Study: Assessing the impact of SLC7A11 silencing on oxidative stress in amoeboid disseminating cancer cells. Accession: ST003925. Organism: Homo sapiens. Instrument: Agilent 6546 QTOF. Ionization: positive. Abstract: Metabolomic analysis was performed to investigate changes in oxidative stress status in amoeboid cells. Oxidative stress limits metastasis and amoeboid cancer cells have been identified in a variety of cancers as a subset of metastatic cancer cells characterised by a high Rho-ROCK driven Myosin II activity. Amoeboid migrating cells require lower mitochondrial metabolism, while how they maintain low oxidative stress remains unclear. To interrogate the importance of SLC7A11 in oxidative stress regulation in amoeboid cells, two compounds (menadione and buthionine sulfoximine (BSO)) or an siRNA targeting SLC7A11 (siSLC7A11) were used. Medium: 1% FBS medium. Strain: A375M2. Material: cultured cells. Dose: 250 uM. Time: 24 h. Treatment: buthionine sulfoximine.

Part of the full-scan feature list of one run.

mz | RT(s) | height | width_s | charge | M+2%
179.117 | 553 | 9.7e3 | 5 | - | -
494.989 | 553 | 9.1e3 | 7 | 1 | -
501.006 | 553 | 8.6e3 | 7 | - | -
463.049 | 553 | 8.6e3 | 6 | - | -
327.084 | 553 | 8.3e3 | 5 | - | -
743.126 | 553 | 7.6e3 | 4 | - | -
110.059 | 553 | 7.5e3 | 6 | - | -
485.037 | 553 | 7.5e3 | 7 | - | -
335.088 | 553 | 7.5e3 | 6 | - | -
676.964 | 553 | 7.4e3 | 5 | - | -
409.202 | 553 | 7.4e3 | 8 | - | -
308.193 | 553 | 6.9e3 | 4 | - | -
545.186 | 553 | 6.6e3 | 4 | - | -
465.035 | 553 | 6.4e3 | 7 | - | -
670.952 | 553 | 5.9e3 | 5 | - | -
610.389 | 554 | 2.0e4 | 6 | 1 | -
521.305 | 554 | 2.0e4 | 7 | 1 | -
882.563 | 554 | 1.6e4 | 6 | 1 | 20
349.066 | 554 | 7.9e3 | 7 | - | -
171.112 | 555 | 9.9e3 | 4 | - | -
239.965 | 555 | 8.0e3 | 11 | - | -
267.094 | 555 | 6.9e3 | 3 | - | -
133.085 | 555 | 6.5e3 | 4 | - | -
344.226 | 556 | 3.0e4 | 5 | 1 | -
365.155 | 556 | 2.8e4 | 5 | 1 | -
379.232 | 556 | 2.2e4 | 5 | 1 | -
372.257 | 556 | 1.4e4 | 4 | - | -
185.091 | 556 | 1.2e4 | 5 | - | -
128.070 | 556 | 7.5e3 | 9 | - | -
339.153 | 556 | 6.2e3 | 4 | - | -
599.386 | 557 | 2.7e4 | 6 | 1 | -
254.185 | 557 | 2.6e4 | 6 | 1 | -
453.315 | 557 | 1.8e4 | 5 | 1 | -
183.111 | 557 | 1.6e4 | 7 | 1 | -
223.140 | 557 | 1.4e4 | 5 | - | -
195.111 | 557 | 1.0e4 | 18 | - | -
129.137 | 557 | 6.7e3 | 5 | - | -
289.685 | 558 | 3.3e4 | 6 | 2 | -
600.344 | 558 | 1.7e4 | 6 | 1 | -
155.080 | 558 | 1.6e4 | 9 | - | -
396.258 | 558 | 1.1e4 | 5 | 1 | -
218.888 | 558 | 8.6e3 | 28 | - | -
267.156 | 558 | 8.0e3 | 7 | - | -
275.688 | 558 | 7.4e3 | 4 | - | -
228.923 | 558 | 6.5e3 | 21 | - | -
281.172 | 558 | 6.3e3 | 4 | - | -
414.838 | 559 | 9.1e3 | 24 | - | -
136.930 | 559 | 8.6e3 | 15 | - | -
304.885 | 559 | 7.9e3 | 13 | - | -
102.925 | 560 | 2.9e4 | 22 | - | -
116.940 | 560 | 2.2e4 | 22 | - | -
198.939 | 560 | 1.8e4 | 22 | - | -
404.016 | 560 | 1.1e4 | 5 | - | -
109.942 | 560 | 9.1e3 | 14 | - | -
258.080 | 560 | 6.2e3 | 5 | - | -
190.106 | 561 | 4.3e4 | 6 | 1 | -
274.058 | 561 | 2.0e4 | 5 | - | -
401.187 | 561 | 1.4e4 | 4 | - | -
228.062 | 561 | 1.1e4 | 6 | - | -
130.085 | 561 | 9.3e3 | 6 | - | -
450.808 | 561 | 7.1e3 | 15 | - | -
158.968 | 561 | 6.1e3 | 22 | - | -
127.038 | 561 | 6.1e3 | 6 | - | -
169.096 | 562 | 2.0e4 | 5 | - | -
239.966 | 562 | 1.2e4 | 22 | - | -
227.174 | 562 | 9.7e3 | 7 | - | -
422.273 | 562 | 8.1e3 | 5 | - | -
182.044 | 562 | 7.3e3 | 4 | - | -
348.157 | 562 | 7.2e3 | 6 | - | -
227.101 | 562 | 6.6e3 | 6 | - | -
282.891 | 562 | 6.6e3 | 20 | - | -
612.344 | 562 | 6.5e3 | 6 | - | -
218.938 | 563 | 2.8e4 | 22 | - | -
180.929 | 563 | 1.7e4 | 22 | - | -
210.072 | 564 | 4.4e4 | 5 | 1 | -
433.202 | 564 | 4.1e4 | 6 | 1 | 7
473.167 | 564 | 4.0e4 | 5 | 1 | -
236.899 | 564 | 3.9e4 | 17 | - | -
363.161 | 564 | 2.6e4 | 5 | 1 | -
246.933 | 564 | 2.6e4 | 22 | - | -
882.563 | 564 | 1.7e4 | 7 | 1 | -
302.890 | 564 | 1.4e4 | 22 | - | -
298.869 | 564 | 1.3e4 | 15 | - | -
200.928 | 564 | 1.2e4 | 23 | - | -
495.148 | 564 | 9.7e3 | 5 | - | -
258.881 | 564 | 7.7e3 | 15 | - | -
110.008 | 564 | 5.9e3 | 22 | - | -
378.130 | 564 | 5.8e3 | 6 | - | -
441.785 | 565 | 1.8e4 | 7 | 2 | -
214.926 | 565 | 1.4e4 | 10 | - | -
103.955 | 565 | 1.2e4 | 16 | - | -
117.931 | 565 | 1.0e4 | 17 | - | -
126.936 | 565 | 9.5e3 | 17 | - | -
456.825 | 565 | 9.4e3 | 15 | - | -
102.090 | 566 | 1.1e4 | 7 | - | -
140.949 | 566 | 9.1e3 | 23 | - | -
124.075 | 566 | 8.4e3 | 5 | - | -
583.373 | 567 | 1.2e4 | 7 | 2 | -
278.905 | 567 | 1.1e4 | 21 | - | -
578.363 | 568 | 3.8e4 | 4 | 1 | -
193.094 | 568 | 2.5e4 | 4 | - | -
345.104 | 568 | 2.0e4 | 8 | - | -
521.305 | 568 | 1.8e4 | 5 | 1 | -
543.017 | 568 | 1.4e4 | 5 | - | -
838.538 | 568 | 1.1e4 | 6 | 1 | -
419.773 | 568 | 1.0e4 | 6 | 2 | -
118.064 | 568 | 9.2e3 | 5 | - | -
374.913 | 568 | 9.1e3 | 13 | - | -
564.999 | 568 | 7.1e3 | 4 | - | -
119.048 | 569 | 4.4e4 | 5 | 1 | -
351.091 | 569 | 3.5e4 | 8 | 1 | -
120.044 | 569 | 2.6e4 | 4 | - | -
147.043 | 569 | 2.5e4 | 4 | - | -
345.074 | 569 | 1.8e4 | 5 | - | -
696.999 | 569 | 1.6e4 | 5 | - | -
103.053 | 569 | 1.6e4 | 4 | - | -
105.044 | 569 | 1.5e4 | 4 | - | -
507.048 | 569 | 1.5e4 | 4 | - | -
279.132 | 569 | 1.4e4 | 4 | - | -
108.056 | 569 | 1.3e4 | 4 | - | -
635.225 | 569 | 1.2e4 | 4 | - | -
146.059 | 569 | 1.2e4 | 5 | - | -
121.064 | 569 | 1.1e4 | 5 | - | -
106.064 | 569 | 1.0e4 | 4 | - | -
827.157 | 569 | 9.9e3 | 4 | - | -
505.060 | 569 | 9.8e3 | 5 | - | -
558.985 | 569 | 9.6e3 | 4 | - | -
202.106 | 569 | 9.6e3 | 6 | - | -
375.102 | 569 | 9.5e3 | 4 | - | -
162.090 | 569 | 9.2e3 | 4 | - | -
718.979 | 569 | 9.0e3 | 7 | - | -
527.050 | 569 | 7.3e3 | 5 | - | -
583.196 | 569 | 7.2e3 | 4 | - | -
408.167 | 569 | 7.0e3 | 5 | - | -
453.228 | 569 | 7.0e3 | 8 | - | -
143.081 | 569 | 6.5e3 | 5 | - | -
734.945 | 569 | 5.9e3 | 6 | - | -
197.088 | 569 | 5.9e3 | 4 | - | -
243.169 | 570 | 4.2e4 | 5 | 1 | -
388.252 | 570 | 3.9e4 | 4 | 1 | -
371.225 | 570 | 3.2e4 | 4 | - | -
356.143 | 570 | 8.7e3 | 6 | - | -
229.153 | 570 | 7.8e3 | 4 | - | -
531.362 | 570 | 6.6e3 | 4 | - | -
488.131 | 571 | 2.6e4 | 4 | - | -
472.154 | 571 | 1.8e4 | 4 | - | -
664.094 | 571 | 1.4e4 | 4 | - | -
472.166 | 571 | 1.1e4 | 4 | - | -
686.072 | 571 | 1.0e4 | 4 | - | -
124.042 | 571 | 6.1e3 | 5 | - | -
222.114 | 572 | 4.4e4 | 10 | - | -
100.010 | 572 | 3.4e4 | 11 | - | -
395.921 | 572 | 2.5e4 | 13 | - | -
681.169 | 572 | 2.3e4 | 4 | 1 | -
100.027 | 572 | 1.5e4 | 11 | - | -
139.025 | 572 | 1.3e4 | 11 | - | -
440.859 | 572 | 9.9e3 | 12 | - | -
299.996 | 572 | 9.4e3 | 10 | - | -
516.130 | 572 | 9.1e3 | 5 | - | -
502.035 | 572 | 8.4e3 | 8 | - | -
281.985 | 572 | 7.9e3 | 10 | - | -
143.996 | 572 | 7.5e3 | 12 | - | -
474.118 | 572 | 7.2e3 | 8 | - | -
491.098 | 572 | 7.2e3 | 8 | - | -
507.075 | 572 | 6.4e3 | 12 | - | -
538.978 | 573 | 2.5e4 | 10 | 1 | -
412.860 | 573 | 2.4e4 | 69 | - | -
329.061 | 573 | 2.3e4 | 9 | - | -
469.129 | 573 | 2.1e4 | 8 | - | -
846.208 | 573 | 1.8e4 | 4 | - | -
265.101 | 573 | 1.5e4 | 10 | - | -
533.937 | 573 | 1.3e4 | 10 | - | -
1011.247 | 573 | 1.0e4 | 4 | - | -
155.153 | 573 | 9.6e3 | 7 | - | -
342.999 | 573 | 8.1e3 | 9 | - | -
341.041 | 573 | 7.7e3 | 8 | - | -
189.041 | 573 | 7.2e3 | 9 | - | -
594.841 | 573 | 6.1e3 | 11 | - | -
669.049 | 573 | 6.0e3 | 7 | - | -
204.002 | 574 | 3.4e4 | 8 | 1 | 9
577.900 | 574 | 1.8e4 | 10 | - | -
1013.224 | 574 | 1.8e4 | 4 | 1 | -
396.895 | 574 | 1.6e4 | 13 | - | -
182.020 | 574 | 1.6e4 | 11 | - | -
369.041 | 574 | 1.5e4 | 6 | - | -
167.058 | 574 | 1.4e4 | 9 | - | -
420.854 | 574 | 1.3e4 | 12 | - | -
524.992 | 574 | 1.1e4 | 8 | - | -
736.921 | 574 | 9.7e3 | 9 | - | -
126.043 | 574 | 9.2e3 | 9 | - | -
722.933 | 574 | 8.9e3 | 8 | - | -
632.787 | 574 | 8.3e3 | 7 | - | -
752.888 | 574 | 6.1e3 | 9 | - | -
331.084 | 575 | 2.7e4 | 8 | 1 | -
127.065 | 575 | 2.3e4 | 12 | 1 | -
555.918 | 575 | 2.1e4 | 9 | - | -
531.006 | 575 | 1.8e4 | 7 | 1 | -
102.091 | 575 | 1.5e4 | 5 | - | -
534.081 | 575 | 1.3e4 | 6 | - | -
699.119 | 575 | 1.1e4 | 5 | - | -
571.884 | 575 | 1.1e4 | 10 | - | -
610.805 | 575 | 9.0e3 | 14 | - | -
720.947 | 575 | 7.1e3 | 8 | - | -
652.069 | 575 | 6.6e3 | 7 | - | -
501.032 | 576 | 4.1e4 | 9 | - | -
341.996 | 576 | 3.5e4 | 9 | - | -
253.062 | 576 | 2.9e4 | 9 | 1 | -
128.059 | 576 | 2.8e4 | 10 | - | -
490.096 | 576 | 2.1e4 | 9 | - | -
452.148 | 576 | 2.0e4 | 9 | 1 | 22
682.036 | 576 | 2.0e4 | 9 | - | -
202.923 | 576 | 1.7e4 | 26 | - | -
668.047 | 576 | 1.7e4 | 8 | - | -
714.941 | 576 | 1.5e4 | 8 | 1 | -
418.877 | 576 | 1.4e4 | 12 | - | -
348.114 | 576 | 8.9e3 | 5 | - | -
524.005 | 576 | 7.4e3 | 8 | - | -
704.010 | 576 | 7.3e3 | 10 | - | -
112.977 | 576 | 7.1e3 | 10 | - | -
769.827 | 576 | 6.9e3 | 9 | - | -
370.095 | 576 | 6.8e3 | 4 | - | -
557.895 | 576 | 6.5e3 | 11 | - | -
700.952 | 576 | 6.5e3 | 8 | - | -
698.963 | 576 | 6.5e3 | 8 | - | -
621.864 | 576 | 6.3e3 | 10 | - | -
192.032 | 576 | 6.1e3 | 8 | - | -
365.967 | 577 | 4.1e4 | 10 | - | -
331.073 | 577 | 3.5e4 | 10 | 1 | 24
523.007 | 577 | 3.2e4 | 10 | 1 | 18
223.110 | 577 | 3.1e4 | 9 | 1 | -
399.125 | 577 | 2.9e4 | 5 | 1 | -
385.972 | 577 | 2.7e4 | 10 | - | -
506.072 | 577 | 2.4e4 | 12 | - | -
363.980 | 577 | 2.3e4 | 10 | - | -
363.990 | 577 | 2.0e4 | 10 | - | -
544.993 | 577 | 1.9e4 | 10 | - | -
512.089 | 577 | 1.8e4 | 10 | 1 | -
406.170 | 577 | 1.6e4 | 5 | - | -
496.112 | 577 | 1.6e4 | 10 | 1 | -
434.843 | 577 | 1.4e4 | 12 | - | -
407.954 | 577 | 1.4e4 | 10 | - | -
128.001 | 577 | 1.4e4 | 12 | - | -
487.043 | 577 | 1.2e4 | 9 | - | -
599.882 | 577 | 1.2e4 | 10 | - | -
677.128 | 577 | 7.8e3 | 10 | 1 | -
661.151 | 577 | 7.8e3 | 8 | 1 | -
287.084 | 577 | 7.7e3 | 5 | - | -
572.993 | 577 | 7.7e3 | 9 | - | -
732.015 | 577 | 7.5e3 | 9 | - | -
150.074 | 577 | 6.7e3 | 9 | - | -
347.050 | 578 | 3.8e4 | 10 | 1 | -
122.044 | 578 | 3.6e4 | 12 | - | -
555.361 | 578 | 2.2e4 | 6 | 1 | -
339.084 | 578 | 1.8e4 | 6 | - | -
401.938 | 578 | 1.6e4 | 11 | - | -
377.143 | 578 | 1.4e4 | 6 | 1 | -
566.977 | 578 | 1.0e4 | 11 | - | -
124.060 | 578 | 9.4e3 | 11 | - | -
112.006 | 578 | 7.0e3 | 12 | - | -
493.201 | 578 | 6.5e3 | 5 | - | -
246.168 | 579 | 3.1e4 | 6 | 1 | -
114.090 | 579 | 1.7e4 | 7 | - | -
433.201 | 579 | 7.2e3 | 5 | - | -
323.106 | 579 | 7.1e3 | 6 | - | -
212.039 | 579 | 6.8e3 | 4 | - | -
497.254 | 580 | 6.3e3 | 7 | - | -
103.955 | 581 | 9.9e3 | 7 | - | -
374.904 | 581 | 6.0e3 | 13 | - | -
359.761 | 582 | 2.5e4 | 5 | - | -
718.516 | 582 | 2.2e4 | 4 | 1 | -
488.130 | 582 | 1.2e4 | 5 | - | -
251.101 | 582 | 8.1e3 | 5 | - | -
527.052 | 582 | 7.7e3 | 5 | - | -
229.153 | 582 | 6.7e3 | 5 | - | -
202.106 | 582 | 6.4e3 | 6 | - | -
351.090 | 583 | 3.4e4 | 6 | 1 | -
119.048 | 583 | 3.1e4 | 5 | - | -
120.043 | 583 | 3.0e4 | 5 | - | -
345.075 | 583 | 2.2e4 | 5 | - | -
147.043 | 583 | 2.1e4 | 5 | - | -
635.227 | 583 | 1.9e4 | 3 | - | -
507.049 | 583 | 1.5e4 | 5 | - | -
696.999 | 583 | 1.5e4 | 5 | 1 | -
651.193 | 583 | 1.4e4 | 4 | - | -
106.064 | 583 | 1.4e4 | 5 | - | -
543.016 | 583 | 1.3e4 | 6 | - | -
105.044 | 583 | 1.2e4 | 5 | - | -
118.064 | 583 | 1.1e4 | 5 | - | -
505.060 | 583 | 1.1e4 | 5 | - | -
558.983 | 583 | 9.8e3 | 5 | - | -
710.513 | 583 | 9.4e3 | 5 | - | -
375.101 | 583 | 7.7e3 | 5 | - | -
391.079 | 583 | 6.8e3 | 5 | - | -
718.977 | 583 | 6.7e3 | 5 | - | -
133.052 | 583 | 6.2e3 | 5 | - | -
734.946 | 583 | 5.9e3 | 4 | - | -
453.207 | 584 | 4.3e4 | 5 | 1 | -
415.251 | 584 | 3.1e4 | 4 | 1 | -
108.056 | 584 | 1.2e4 | 5 | - | -
146.059 | 584 | 1.1e4 | 5 | - | -
279.132 | 584 | 9.7e3 | 5 | - | -
392.141 | 584 | 9.3e3 | 4 | - | -
330.146 | 584 | 8.5e3 | 13 | - | -
162.090 | 584 | 8.0e3 | 5 | - | -
121.064 | 584 | 7.5e3 | 5 | - | -
503.330 | 584 | 7.0e3 | 4 | - | -
290.100 | 584 | 6.0e3 | 4 | - | -
120.051 | 584 | 5.9e3 | 4 | - | -
349.257 | 585 | 3.0e4 | 4 | - | -
371.158 | 585 | 1.2e4 | 4 | - | -
185.091 | 585 | 1.2e4 | 10 | - | -
200.073 | 585 | 1.2e4 | 11 | - | -
546.097 | 585 | 7.8e3 | 7 | - | -
868.185 | 585 | 7.6e3 | 4 | - | -
717.287 | 586 | 3.0e4 | 7 | 1 | 20
195.111 | 586 | 2.3e4 | 6 | - | -
127.085 | 586 | 1.6e4 | 11 | - | -
100.075 | 586 | 1.3e4 | 11 | - | -
320.120 | 586 | 1.1e4 | 4 | - | -
225.085 | 586 | 1.1e4 | 11 | - | -
568.081 | 586 | 1.0e4 | 12 | - | -
167.080 | 586 | 9.6e3 | 10 | - | -
298.137 | 586 | 8.4e3 | 4 | - | -
257.057 | 586 | 7.4e3 | 10 | - | -
208.132 | 586 | 6.9e3 | 4 | - | -
183.111 | 586 | 6.5e3 | 12 | - | -
671.343 | 586 | 6.5e3 | 10 | - | -
229.073 | 586 | 6.1e3 | 10 | - | -
155.117 | 587 | 3.5e4 | 6 | - | -
141.065 | 587 | 2.8e4 | 7 | - | -
143.081 | 587 | 2.5e4 | 7 | - | -
438.268 | 587 | 2.3e4 | 5 | 1 | -
281.079 | 587 | 2.0e4 | 5 | - | -
113.070 | 587 | 1.2e4 | 9 | - | -
479.023 | 587 | 9.5e3 | 4 | - | -
179.080 | 587 | 8.7e3 | 7 | - | -
154.048 | 587 | 8.3e3 | 10 | - | -
114.026 | 587 | 7.9e3 | 34 | - | -
628.228 | 587 | 7.6e3 | 4 | - | -
634.242 | 587 | 7.4e3 | 4 | - | -
179.117 | 587 | 5.9e3 | 5 | - | -
169.132 | 588 | 3.3e4 | 5 | - | -
457.042 | 588 | 2.8e4 | 6 | - | -
215.137 | 588 | 2.2e4 | 7 | 1 | -
124.075 | 588 | 1.5e4 | 6 | - | -
182.108 | 588 | 1.5e4 | 10 | - | -
633.463 | 588 | 1.5e4 | 5 | 1 | -
905.331 | 588 | 1.4e4 | 8 | 1 | 21
246.168 | 588 | 1.1e4 | 5 | - | -
283.071 | 588 | 1.0e4 | 5 | - | -
443.054 | 588 | 9.2e3 | 5 | - | -
739.269 | 588 | 8.4e3 | 9 | - | -
523.204 | 588 | 7.8e3 | 4 | - | -
778.107 | 588 | 7.4e3 | 12 | 1 | -
150.021 | 588 | 7.0e3 | 11 | - | -
311.106 | 588 | 6.6e3 | 6 | - | -
297.086 | 589 | 3.8e4 | 5 | 1 | -
272.184 | 589 | 2.7e4 | 5 | 1 | -
772.092 | 589 | 2.2e4 | 10 | 1 | -
319.068 | 589 | 2.1e4 | 5 | - | -
139.085 | 589 | 2.0e4 | 10 | 1 | -
483.151 | 589 | 2.0e4 | 12 | 1 | -
247.109 | 589 | 1.9e4 | 4 | - | -
304.094 | 589 | 1.8e4 | 12 | 1 | -
516.298 | 589 | 1.7e4 | 6 | 1 | -
489.014 | 589 | 1.7e4 | 5 | - | -
110.059 | 589 | 1.5e4 | 8 | - | -
340.257 | 589 | 1.5e4 | 6 | 1 | -
337.025 | 589 | 1.1e4 | 7 | - | -
209.090 | 589 | 1.1e4 | 11 | - | -
202.052 | 589 | 1.1e4 | 6 | - | -
602.146 | 589 | 1.1e4 | 11 | 1 | -
537.226 | 589 | 9.2e3 | 6 | - | -
393.122 | 589 | 8.5e3 | 9 | - | -
158.026 | 589 | 8.2e3 | 11 | - | -
267.078 | 589 | 7.4e3 | 10 | - | -
313.050 | 589 | 6.6e3 | 4 | - | -
948.055 | 589 | 6.1e3 | 13 | - | -
756.117 | 589 | 6.1e3 | 13 | 1 | 80
548.077 | 589 | 5.9e3 | 11 | - | -
664.976 | 589 | 5.9e3 | 4 | - | -
339.023 | 589 | 5.8e3 | 7 | - | -
596.131 | 590 | 1.9e4 | 10 | 1 | -
201.068 | 590 | 1.5e4 | 12 | - | -
446.236 | 590 | 1.4e4 | 5 | - | -
197.089 | 590 | 9.7e3 | 12 | - | -
250.178 | 590 | 9.6e3 | 6 | - | -
541.280 | 590 | 7.2e3 | 7 | - | -
794.071 | 590 | 7.1e3 | 10 | 1 | -
287.067 | 590 | 7.0e3 | 8 | - | -
480.279 | 591 | 1.7e4 | 5 | - | -
170.116 | 591 | 1.3e4 | 9 | - | -
216.121 | 592 | 3.6e4 | 10 | 1 | -
411.221 | 592 | 3.4e4 | 4 | - | -
451.212 | 592 | 3.4e4 | 6 | 1 | -
562.066 | 592 | 2.9e4 | 12 | 1 | -
386.110 | 592 | 2.7e4 | 11 | 1 | -
298.568 | 592 | 1.5e4 | 10 | 2 | -
433.203 | 592 | 1.4e4 | 5 | - | -
584.047 | 592 | 1.4e4 | 12 | 1 | -
